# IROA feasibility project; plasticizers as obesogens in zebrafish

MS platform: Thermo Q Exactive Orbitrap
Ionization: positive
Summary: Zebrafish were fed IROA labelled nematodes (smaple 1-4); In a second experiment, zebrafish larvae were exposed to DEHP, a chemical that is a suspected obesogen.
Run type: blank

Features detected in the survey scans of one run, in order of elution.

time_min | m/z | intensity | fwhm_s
4.61 | 103.061 | 1.8e4 | 4
4.62 | 164.971 | 2.6e4 | 150
4.62 | 125.965 | 1.6e4 | 4
4.64 | 102.535 | 2.6e4 | 1
4.64 | 156.014 | 1.7e4 | 166
4.64 | 142.959 | 2.0e4 | 2
4.65 | 103.061 | 1.6e4 | 3
4.66 | 151.994 | 3.2e4 | 118
4.67 | 102.535 | 2.3e4 | 3
4.68 | 138.991 | 2.0e4 | 156
4.68 | 82.022 | 1.8e4 | 2
4.68 | 135.945 | 3.1e4 | 254
4.68 | 115.039 | 1.6e4 | 15
4.70 | 113.023 | 2.4e4 | 233
4.70 | 192.965 | 1.8e4 | 167
4.72 | 104.523 | 2.8e4 | 2
4.72 | 102.021 | 2.7e4 | 1
4.72 | 93.015 | 2.6e4 | 1
4.72 | 142.958 | 1.9e4 | 3
4.74 | 103.061 | 1.9e4 | 5
4.75 | 102.535 | 2.8e4 | 9
4.76 | 88.076 | 1.2e5 | 6
4.78 | 134.986 | 3.4e4 | 212
4.78 | 200.947 | 2.5e4 | 185
4.80 | 141.978 | 1.3e5 | 332
4.81 | 142.990 | 2.1e4 | 228
4.81 | 154.941 | 4.6e4 | 304
4.83 | 99.003 | 7.1e4 | 223
4.83 | 82.022 | 1.9e4 | 15
4.85 | 146.960 | 2.1e4 | 168
4.86 | 104.519 | 1.9e4 | 49
4.87 | 126.998 | 4.8e4 | 207
4.87 | 116.027 | 1.9e4 | 12
4.87 | 105.003 | 5.1e4 | 206
4.87 | 103.061 | 2.0e4 | 11
4.89 | 79.520 | 6.8e4 | 27
4.90 | 102.535 | 3.0e4 | 1
4.92 | 256.908 | 1.7e4 | 146
4.92 | 125.965 | 2.1e4 | 15
4.93 | 90.550 | 2.5e4 | 18
4.94 | 88.076 | 1.2e5 | 9
4.95 | 106.992 | 4.9e4 | 242
4.95 | 142.959 | 2.2e4 | 5
4.96 | 136.931 | 2.6e4 | 300
4.97 | 194.943 | 2.4e4 | 198
4.97 | 215.982 | 2.3e4 | 267
4.97 | 205.997 | 2.7e4 | 251
5.00 | 88.076 | 1.1e5 | 3
5.05 | 88.076 | 1.2e5 | 3
5.06 | 82.022 | 1.7e4 | 4
5.07 | 174.025 | 1.9e4 | 202
5.07 | 193.131 | 1.6e4 | 32
5.07 | 97.008 | 4.3e4 | 225
5.11 | 86.993 | 2.4e4 | 190
5.11 | 203.959 | 1.9e4 | 215
5.11 | 158.972 | 2.8e4 | 261
5.12 | 82.022 | 1.8e4 | 14
5.12 | 151.009 | 1.6e4 | 60
5.12 | 90.977 | 8.3e4 | 41
5.15 | 200.972 | 6.7e4 | 257
5.15 | 103.061 | 1.7e4 | 13
5.15 | 88.076 | 1.2e5 | 6
5.15 | 157.973 | 9.5e4 | 343
5.15 | 160.973 | 4.6e4 | 340
5.16 | 79.520 | 7.0e4 | 24
5.16 | 184.485 | 1.8e4 | 17
5.16 | 184.969 | 1.6e4 | 45
5.16 | 106.963 | 1.9e4 | 110
5.17 | 144.961 | 3.0e4 | 198
5.17 | 102.535 | 2.8e4 | 20
5.19 | 92.010 | 3.8e4 | 269
5.19 | 177.980 | 1.6e4 | 23
5.21 | 118.942 | 3.6e4 | 257
5.22 | 115.970 | 2.1e4 | 142
5.22 | 167.963 | 1.6e4 | 41
5.22 | 152.997 | 3.0e4 | 192
5.24 | 166.986 | 7.7e4 | 172
5.24 | 103.061 | 1.8e4 | 8
5.28 | 102.535 | 2.5e4 | 4
5.28 | 88.076 | 1.3e5 | 12
5.31 | 140.982 | 8.0e4 | 335
5.32 | 102.535 | 2.6e4 | 3
5.33 | 142.959 | 2.1e4 | 3
5.34 | 118.963 | 1.9e4 | 168
5.36 | 132.998 | 1.8e4 | 119
5.37 | 163.940 | 1.6e4 | 3
5.40 | 88.076 | 1.2e5 | 3
5.44 | 103.061 | 1.9e4 | 8
5.49 | 97.029 | 6.7e4 | 62
5.49 | 103.061 | 1.9e4 | 4
5.52 | 128.006 | 2.5e4 | 56
5.53 | 88.076 | 1.2e5 | 7
5.53 | 125.965 | 1.8e4 | 17
5.55 | 88.076 | 1.1e5 | 3
5.56 | 102.535 | 3.1e4 | 13
5.57 | 142.958 | 1.6e4 | 3
5.58 | 82.022 | 2.2e4 | 6
5.61 | 88.076 | 1.2e5 | 5
5.61 | 126.027 | 5.0e4 | 342
5.63 | 90.977 | 8.9e4 | 513
5.63 | 103.061 | 2.2e4 | 12
5.64 | 155.987 | 1.7e4 | 3
5.66 | 82.022 | 2.5e4 | 6
5.66 | 142.958 | 2.0e4 | 4
5.69 | 106.050 | 1.8e4 | 32
5.70 | 100.533 | 2.5e4 | 97
5.71 | 79.520 | 7.6e4 | 27
5.71 | 181.987 | 2.0e4 | 30
5.73 | 70.514 | 2.3e4 | 9
5.73 | 82.022 | 3.0e4 | 5
5.74 | 88.076 | 1.2e5 | 7
5.74 | 97.526 | 1.9e4 | 43
5.75 | 105.531 | 1.8e4 | 35
5.75 | 153.033 | 2.5e4 | 57
5.76 | 93.024 | 1.6e4 | 1
5.77 | 93.015 | 1.7e4 | 3
5.77 | 102.021 | 1.6e4 | 23
5.78 | 129.051 | 3.7e4 | 49
5.78 | 70.514 | 2.7e4 | 16
5.79 | 107.033 | 3.8e4 | 392
5.80 | 195.968 | 1.0e5 | 423
5.80 | 152.036 | 2.1e4 | 41
5.82 | 103.061 | 1.8e4 | 18
5.83 | 90.550 | 3.5e4 | 16
5.83 | 83.536 | 4.9e4 | 7
5.84 | 76.039 | 5.0e4 | 124
5.85 | 88.076 | 1.3e5 | 5
5.85 | 132.066 | 1.6e4 | 9
5.86 | 211.002 | 6.1e4 | 45
5.87 | 82.022 | 3.0e4 | 9
5.87 | 99.526 | 2.7e4 | 11
5.88 | 122.547 | 8.3e4 | 1
5.88 | 79.520 | 7.6e4 | 47
5.89 | 88.521 | 5.3e4 | 136
5.90 | 79.516 | 1.7e4 | 4
5.91 | 90.502 | 3.4e4 | 23
5.92 | 81.014 | 4.8e4 | 248
5.92 | 142.959 | 1.6e4 | 4
5.94 | 80.016 | 1.9e4 | 7
5.95 | 88.076 | 1.3e5 | 7
5.95 | 134.045 | 1.3e5 | 47
5.95 | 77.999 | 2.6e4 | 9
5.96 | 93.024 | 1.7e4 | 5
5.99 | 224.127 | 4.8e4 | 15
6.02 | 83.037 | 5.3e4 | 5
6.02 | 99.506 | 2.7e4 | 17
6.02 | 104.523 | 2.1e4 | 19
6.04 | 91.524 | 6.1e4 | 27
6.04 | 198.001 | 1.6e4 | 13
6.06 | 132.085 | 1.6e4 | 4
6.06 | 83.037 | 4.5e4 | 3
6.07 | 167.998 | 2.3e4 | 89
6.07 | 83.536 | 6.8e4 | 19
6.09 | 83.022 | 1.4e5 | 8
6.09 | 157.083 | 1.0e5 | 3
6.10 | 77.999 | 4.2e4 | 11
6.11 | 70.514 | 2.6e4 | 6
6.12 | 75.055 | 4.7e4 | 69
6.12 | 103.061 | 2.0e4 | 9
6.13 | 82.022 | 4.2e4 | 15
6.13 | 155.986 | 3.5e4 | 52
6.15 | 83.037 | 5.7e4 | 15
6.15 | 108.518 | 5.1e4 | 73
6.15 | 99.504 | 3.2e4 | 8
6.15 | 99.557 | 2.9e4 | 50
6.15 | 103.526 | 2.2e4 | 11
6.15 | 109.034 | 2.0e4 | 3
6.16 | 109.022 | 2.3e4 | 11
6.17 | 147.076 | 2.8e4 | 36
6.18 | 90.550 | 5.1e4 | 7
6.19 | 82.022 | 4.1e4 | 4
6.20 | 161.003 | 7.0e4 | 119
6.20 | 199.996 | 1.6e4 | 76
6.21 | 195.110 | 3.2e4 | 3
6.21 | 156.102 | 3.4e4 | 3
6.22 | 173.128 | 1.8e4 | 3
6.24 | 99.505 | 2.6e4 | 15
6.24 | 102.055 | 7.1e4 | 78
6.24 | 113.071 | 2.5e4 | 93
6.25 | 87.004 | 4.4e4 | 57
6.25 | 103.086 | 1.8e4 | 39
6.28 | 129.066 | 8.3e4 | 61
6.28 | 166.086 | 1.8e4 | 3
6.28 | 202.179 | 5.2e4 | 9
6.28 | 133.097 | 3.4e4 | 53
6.30 | 173.078 | 3.8e4 | 16
6.30 | 164.994 | 7.7e4 | 125
6.30 | 112.967 | 1.6e4 | 11
6.31 | 111.968 | 2.3e4 | 68
6.32 | 77.999 | 5.6e4 | 16
6.32 | 121.971 | 3.0e4 | 102
6.32 | 133.061 | 1.9e4 | 54
6.33 | 70.514 | 3.1e4 | 13
6.34 | 172.108 | 2.3e4 | 26
6.35 | 162.002 | 5.9e4 | 106
6.35 | 159.964 | 1.8e4 | 3
6.35 | 87.092 | 6.2e4 | 66
6.36 | 108.081 | 2.1e4 | 18
6.36 | 98.071 | 1.7e4 | 46
6.37 | 163.997 | 4.6e4 | 93
6.37 | 70.514 | 3.1e4 | 12
6.38 | 83.037 | 5.8e4 | 3
6.38 | 100.039 | 2.8e4 | 4
6.38 | 198.112 | 1.9e4 | 11
6.40 | 83.037 | 5.7e4 | 1
6.41 | 99.014 | 1.0e5 | 26
6.41 | 83.536 | 8.2e4 | 17
6.42 | 143.039 | 1.4e5 | 120
6.43 | 182.118 | 2.3e4 | 15
6.43 | 93.024 | 2.1e4 | 24
6.44 | 100.014 | 2.5e4 | 7
6.45 | 83.022 | 4.6e4 | 4
6.46 | 90.550 | 5.9e4 | 11
6.46 | 123.048 | 2.8e4 | 1
6.47 | 99.055 | 9.2e4 | 151
6.47 | 111.522 | 2.3e4 | 17
6.47 | 116.546 | 1.9e4 | 2
6.49 | 99.014 | 1.1e5 | 129
6.49 | 77.999 | 5.6e4 | 4
6.49 | 165.114 | 4.3e4 | 5
6.49 | 124.037 | 4.2e4 | 66
6.49 | 99.558 | 2.5e4 | 13
6.49 | 370.245 | 5.1e4 | 5
6.49 | 109.515 | 2.4e4 | 42
6.49 | 159.964 | 1.8e4 | 4
6.50 | 83.536 | 7.5e4 | 3
6.51 | 123.080 | 1.3e5 | 10
6.52 | 78.999 | 1.7e4 | 32
6.52 | 99.506 | 2.6e4 | 44
6.52 | 150.091 | 2.5e4 | 3
6.53 | 114.128 | 1.9e4 | 11
6.53 | 111.522 | 2.3e4 | 1
6.54 | 77.999 | 5.7e4 | 3
6.55 | 140.107 | 8.9e4 | 10
6.55 | 93.024 | 2.2e4 | 4
6.56 | 70.514 | 3.1e4 | 3
6.56 | 119.001 | 8.0e4 | 152
6.56 | 83.037 | 6.0e4 | 6
6.56 | 104.523 | 1.8e4 | 14
6.57 | 190.993 | 8.2e4 | 145
6.57 | 77.999 | 5.9e4 | 8
6.59 | 113.107 | 2.0e4 | 31
6.60 | 99.557 | 2.7e4 | 64
6.61 | 70.514 | 3.0e4 | 2
6.62 | 100.039 | 2.7e4 | 3
6.62 | 139.073 | 2.1e4 | 2
6.62 | 99.080 | 2.0e4 | 3
6.63 | 111.522 | 2.6e4 | 5
6.63 | 128.971 | 2.3e4 | 126
6.63 | 119.081 | 1.6e4 | 9
6.65 | 79.520 | 5.8e4 | 62
6.65 | 111.522 | 3.2e4 | 3
6.65 | 216.099 | 3.2e4 | 13
6.65 | 83.517 | 2.7e4 | 24
6.65 | 210.112 | 1.1e5 | 17
6.65 | 217.104 | 1.1e5 | 10
6.65 | 83.536 | 8.3e4 | 13
6.65 | 240.179 | 3.0e4 | 3
6.68 | 166.122 | 4.9e4 | 15
6.68 | 82.022 | 6.7e4 | 29
6.68 | 70.514 | 3.2e4 | 11
6.68 | 99.559 | 2.1e4 | 7
6.69 | 102.013 | 2.0e4 | 2
6.69 | 73.532 | 3.5e4 | 39
6.70 | 111.522 | 2.5e4 | 3
6.70 | 128.118 | 4.2e4 | 48
6.70 | 115.964 | 2.5e4 | 87
6.71 | 126.103 | 4.0e4 | 53
6.71 | 130.098 | 2.8e4 | 57
6.72 | 100.039 | 2.4e4 | 21
6.72 | 169.144 | 1.7e4 | 37
6.73 | 91.524 | 8.8e4 | 48
6.73 | 85.076 | 1.2e5 | 56
6.73 | 111.091 | 3.4e4 | 54
6.73 | 89.071 | 2.8e4 | 42
6.74 | 90.504 | 6.4e4 | 17
6.74 | 100.076 | 4.1e4 | 46
6.74 | 167.129 | 2.4e4 | 47
6.75 | 234.123 | 8.7e4 | 5
6.75 | 89.107 | 2.1e4 | 71
6.75 | 77.999 | 5.6e4 | 5
6.75 | 102.008 | 2.0e4 | 9
6.76 | 97.515 | 1.2e5 | 192
6.77 | 83.037 | 6.0e4 | 7
6.79 | 90.507 | 4.2e4 | 7
6.79 | 111.522 | 2.7e4 | 4
6.80 | 99.559 | 1.8e4 | 4
6.80 | 89.035 | 6.4e4 | 74
6.80 | 102.062 | 2.3e4 | 16
6.80 | 125.107 | 1.6e4 | 13
6.81 | 81.014 | 4.4e4 | 20
6.82 | 152.128 | 1.6e4 | 2
6.82 | 117.091 | 1.6e4 | 3
6.82 | 180.159 | 2.8e4 | 2
6.82 | 116.546 | 1.7e4 | 3
6.83 | 102.013 | 1.9e4 | 4
6.84 | 111.522 | 3.0e4 | 4
6.85 | 187.094 | 1.9e4 | 2
6.85 | 83.536 | 8.6e4 | 12
6.85 | 102.060 | 2.4e4 | 9
6.87 | 90.507 | 3.8e4 | 2
6.87 | 103.037 | 2.0e4 | 2
6.87 | 236.127 | 1.8e4 | 7
6.87 | 70.514 | 3.6e4 | 6
6.87 | 111.522 | 3.3e4 | 3
6.88 | 199.029 | 1.7e4 | 62
6.89 | 122.096 | 9.8e4 | 5
6.90 | 184.485 | 3.0e4 | 101
6.90 | 117.066 | 2.0e4 | 65
6.91 | 102.013 | 1.6e4 | 3
6.92 | 289.177 | 2.4e4 | 3
6.92 | 111.522 | 3.8e4 | 2
6.93 | 82.022 | 7.6e4 | 12
6.93 | 78.999 | 1.8e4 | 9
6.93 | 70.514 | 3.9e4 | 2
6.95 | 183.099 | 2.5e4 | 5
6.95 | 222.112 | 2.3e4 | 10
6.95 | 83.037 | 6.2e4 | 3
6.97 | 104.008 | 2.2e4 | 122
6.97 | 137.096 | 2.1e4 | 11
6.97 | 83.037 | 6.6e4 | 1
6.99 | 77.998 | 5.8e4 | 10
7.01 | 102.061 | 2.9e4 | 9
7.02 | 90.548 | 7.2e4 | 46
7.03 | 159.963 | 2.2e4 | 120
7.03 | 146.038 | 1.9e4 | 79
7.04 | 99.506 | 2.1e4 | 6
7.05 | 129.054 | 2.2e4 | 13
7.06 | 130.065 | 3.1e4 | 10
7.07 | 74.060 | 1.0e5 | 66
7.07 | 218.984 | 5.8e4 | 205
7.07 | 103.032 | 4.6e4 | 23
7.07 | 136.073 | 6.0e4 | 3
7.08 | 261.129 | 1.3e5 | 3
7.08 | 100.039 | 2.3e4 | 44
7.08 | 284.205 | 4.3e4 | 3
7.09 | 208.133 | 1.0e5 | 4
7.09 | 256.174 | 7.2e4 | 3
7.09 | 230.140 | 2.2e4 | 14
7.09 | 139.052 | 2.0e4 | 2
7.10 | 83.517 | 4.1e4 | 27
7.10 | 102.061 | 3.3e4 | 7
7.10 | 224.127 | 2.0e4 | 9
7.10 | 214.133 | 1.7e4 | 5
7.10 | 83.037 | 6.5e4 | 8
7.11 | 90.506 | 4.1e4 | 5
7.11 | 143.106 | 2.5e4 | 17
7.11 | 99.505 | 2.4e4 | 13
7.12 | 74.060 | 1.1e5 | 3
7.12 | 83.536 | 7.4e4 | 5
7.12 | 115.076 | 3.5e4 | 118
7.15 | 117.102 | 2.0e4 | 132
7.15 | 74.060 | 1.1e5 | 1
7.15 | 83.536 | 7.3e4 | 1
7.16 | 236.127 | 1.9e4 | 4
7.16 | 83.037 | 5.9e4 | 4
7.17 | 74.060 | 1.2e5 | 3
7.17 | 83.536 | 8.1e4 | 6
7.18 | 129.054 | 2.6e4 | 4
7.19 | 211.094 | 3.4e4 | 18
7.20 | 275.109 | 3.0e4 | 3
7.20 | 253.127 | 1.9e4 | 3
7.22 | 81.014 | 3.2e4 | 12
7.22 | 129.055 | 2.9e4 | 5
7.22 | 117.934 | 1.9e4 | 82
7.23 | 83.037 | 6.4e4 | 3
7.24 | 181.083 | 5.0e4 | 17
7.24 | 90.507 | 4.2e4 | 3
7.25 | 90.550 | 6.1e4 | 5
7.25 | 113.060 | 4.8e4 | 56
7.25 | 111.044 | 3.0e4 | 26
7.26 | 131.533 | 1.6e4 | 12
7.27 | 77.999 | 5.2e4 | 4
7.27 | 83.536 | 8.3e4 | 7
7.28 | 74.060 | 1.2e5 | 4
7.28 | 177.113 | 6.9e4 | 6
7.28 | 90.506 | 5.7e4 | 3
7.28 | 102.063 | 2.9e4 | 3
7.28 | 129.055 | 2.9e4 | 4
7.28 | 101.509 | 2.5e4 | 85
7.29 | 134.036 | 3.5e4 | 11
7.30 | 353.219 | 4.9e4 | 5
7.30 | 122.528 | 3.1e4 | 13
7.30 | 177.615 | 1.6e4 | 3
7.30 | 156.600 | 1.6e4 | 5
7.32 | 90.503 | 7.6e4 | 3
7.32 | 83.037 | 5.8e4 | 3
7.32 | 83.517 | 4.6e4 | 24
7.32 | 99.505 | 2.4e4 | 12
7.32 | 102.006 | 3.9e4 | 18
7.32 | 114.026 | 2.7e4 | 61
7.32 | 78.999 | 1.8e4 | 3
7.33 | 173.030 | 6.3e4 | 187
7.33 | 328.232 | 3.4e4 | 2
7.33 | 305.156 | 1.3e5 | 2
7.33 | 283.174 | 1.1e5 | 2
7.34 | 161.064 | 3.4e4 | 2
7.34 | 99.506 | 2.2e4 | 3
7.35 | 121.966 | 2.3e4 | 15
7.36 | 77.999 | 5.7e4 | 12
